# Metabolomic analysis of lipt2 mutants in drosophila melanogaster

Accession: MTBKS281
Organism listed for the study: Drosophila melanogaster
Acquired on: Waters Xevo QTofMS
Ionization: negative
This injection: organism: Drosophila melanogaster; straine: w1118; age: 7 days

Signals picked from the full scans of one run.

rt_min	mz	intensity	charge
16.41	926.447	7.1e0	-
16.43	202.095	1.1e1	-
16.44	102.932	1.4e1	-
16.44	116.932	4.9e0	-
16.46	229.017	1.6e1	-
16.46	805.627	1.3e1	-
16.46	90.027	1.1e1	-
16.46	751.365	5.0e0	-
16.47	201.858	2.6e1	-
16.47	98.942	2.4e1	-
16.47	892.578	2.2e1	-
16.47	754.551	1.5e1	-
16.47	228.880	1.5e1	-
16.47	83.029	7.1e0	-
16.48	892.557	2.5e1	-
16.48	119.035	1.4e1	-
16.48	868.638	1.3e1	-
16.48	102.959	1.2e1	-
16.48	491.371	9.1e0	-
16.50	137.034	1.4e1	-
16.50	873.572	6.6e0	-
16.50	128.038	5.1e0	-
16.50	115.924	5.1e0	-
16.50	492.349	4.1e0	-
16.51	339.325	1.7e1	1
16.51	893.544	1.3e1	-
16.51	61.991	8.1e0	-
16.52	161.915	1.8e1	-
16.52	687.540	1.2e1	-
16.53	231.869	2.6e1	-
16.53	481.336	9.1e0	-
16.53	673.389	4.1e0	-
16.54	229.022	2.1e1	-
16.54	787.490	1.2e1	-
16.54	912.681	6.9e0	-
16.54	139.003	4.0e0	-
16.55	102.938	2.0e1	-
16.55	181.075	1.4e1	-
16.55	754.569	1.2e1	-
16.55	94.928	1.1e1	-
16.55	115.920	8.1e0	-
16.55	83.029	7.1e0	-
16.55	109.043	5.1e0	-
16.57	311.298	5.1e0	-
16.58	217.046	2.9e1	-
16.58	91.004	2.0e1	-
16.58	202.858	1.1e1	-
16.58	90.030	9.1e0	-
16.58	115.000	8.1e0	-
16.59	228.875	1.3e1	-
16.59	232.869	1.2e1	-
16.59	137.898	8.6e0	-
16.59	483.330	7.1e0	-
16.60	867.631	1.5e1	-
16.60	155.870	7.1e0	-
16.61	202.093	1.3e1	-
16.61	828.554	1.1e1	-
16.61	61.988	7.1e0	-
16.61	623.495	5.1e0	-
16.62	219.040	1.8e1	-
16.62	623.469	1.0e1	-
16.62	99.928	5.5e0	-
16.62	123.010	5.1e0	-
16.64	161.912	1.8e1	-
16.64	781.595	8.0e0	-
16.65	256.236	2.6e1	-
16.65	753.532	2.1e1	-
16.65	198.861	1.3e1	-
16.65	74.943	5.1e0	-
16.66	137.035	1.3e1	-
16.66	756.544	1.1e1	-
16.66	989.662	9.1e0	-
16.66	94.931	7.1e0	-
16.66	96.964	4.1e0	-
16.68	104.038	4.1e0	-
16.69	135.897	1.7e1	-
16.69	945.600	1.3e1	-
16.69	171.947	9.8e0	-
16.69	632.484	5.1e0	-
16.69	99.047	4.1e0	-
16.71	181.073	1.2e1	-
16.71	105.021	9.1e0	-
16.71	155.869	6.1e0	-
16.71	926.421	5.9e0	-
16.72	254.219	6.5e0	-
16.73	869.613	1.4e1	-
16.73	202.855	1.1e1	-
16.73	296.067	8.1e0	-
16.74	496.301	2.0e1	-
16.74	911.658	1.3e1	-
16.74	481.334	1.0e1	-
16.74	774.493	8.6e0	-
16.74	695.499	6.1e0	-
16.74	735.441	5.1e0	-
16.75	98.940	2.5e1	-
16.75	227.200	1.7e1	-
16.75	229.023	1.6e1	-
16.75	128.035	7.1e0	-
16.75	137.891	6.1e0	-
16.76	231.865	2.2e1	-
16.76	798.582	2.0e1	-
16.76	200.093	1.6e1	-
16.76	119.034	1.4e1	-
16.76	90.027	1.1e1	-
16.76	171.942	1.0e1	-
16.76	115.007	8.5e0	-
16.78	102.933	2.3e1	-
16.78	253.216	2.1e1	-
16.78	157.007	1.1e1	-
16.79	851.519	9.8e0	-
16.79	132.865	8.6e0	-
16.80	822.614	8.1e0	-
16.80	61.991	6.1e0	-
16.80	619.444	5.1e0	-
16.81	892.584	2.5e1	-
16.81	91.003	1.9e1	-
16.81	910.669	9.1e0	-
16.81	759.631	6.7e0	-
16.82	774.448	7.1e0	-
16.82	988.648	6.6e0	-
16.82	767.546	6.1e0	-
16.83	231.870	2.6e1	-
16.83	181.069	2.0e1	-
16.83	105.016	9.1e0	-
16.85	284.267	2.9e1	-
16.85	198.865	2.2e1	-
16.85	367.366	1.3e1	-
16.85	805.616	1.1e1	-
16.85	227.199	1.0e1	-
16.85	481.324	9.1e0	-
16.85	870.652	8.7e0	-
16.85	925.427	6.1e0	-
16.85	168.992	5.1e0	-
16.86	232.871	1.1e1	-
16.86	789.460	5.7e0	-
16.87	661.457	2.3e1	-
16.87	754.550	1.6e1	-
16.87	153.869	1.3e1	-
16.87	201.034	7.1e0	-
16.87	241.220	6.7e0	-
16.87	606.430	4.1e0	-
16.87	108.905	4.1e0	-
16.88	308.233	1.0e1	-
16.88	164.027	8.1e0	-
16.89	74.940	1.7e1	-
16.90	869.635	1.3e1	-
16.90	675.394	6.1e0	-
16.90	631.336	5.1e0	-
16.92	166.923	7.1e0	-
16.93	199.171	2.5e1	-
16.94	191.022	8.1e0	-
16.94	988.661	8.1e0	-
16.94	75.011	5.1e0	-
16.94	215.019	4.1e0	-
16.97	219.044	1.9e1	-
16.97	133.015	1.4e1	-
16.97	115.002	1.1e1	-
16.99	132.942	2.6e1	-
16.99	687.485	2.4e1	-
16.99	94.923	2.2e1	-
16.99	146.042	1.4e1	-
17.00	119.035	2.5e1	-
17.04	144.973	2.3e1	-
17.08	173.103	2.8e1	-
17.08	60.023	3.9e0	-
17.09	396.978	2.6e1	-
17.11	600.965	2.4e1	-
17.13	602.920	3.0e1	-
17.13	690.958	2.6e1	-
17.13	758.944	1.3e1	-
17.13	570.944	1.1e1	-
17.13	615.967	8.1e0	-
17.14	714.907	1.3e1	-
17.14	698.957	9.5e0	-
17.14	814.892	6.1e0	-
17.15	245.971	1.2e1	-
17.16	100.937	7.9e0	-
17.16	856.925	7.5e0	-
17.18	400.955	2.2e1	-
17.18	158.992	1.1e1	-
17.18	116.927	6.1e0	-
17.21	189.932	1.1e1	-
17.21	119.037	8.1e0	-
17.22	116.933	7.7e0	-
17.23	496.923	8.5e0	-
17.24	232.974	2.6e1	-
17.24	162.915	9.4e0	-
17.25	183.963	8.8e0	-
17.27	214.929	2.0e1	-
17.27	154.935	1.7e1	-
17.27	196.969	6.1e0	-
17.28	110.944	2.1e1	-
17.28	112.984	1.7e1	-
17.28	402.866	8.6e0	-
17.29	229.948	1.4e1	-
17.29	410.908	1.0e1	-
17.29	112.941	9.1e0	-
17.31	126.956	2.2e1	-
17.31	114.940	9.0e0	-
17.31	144.899	7.1e0	-
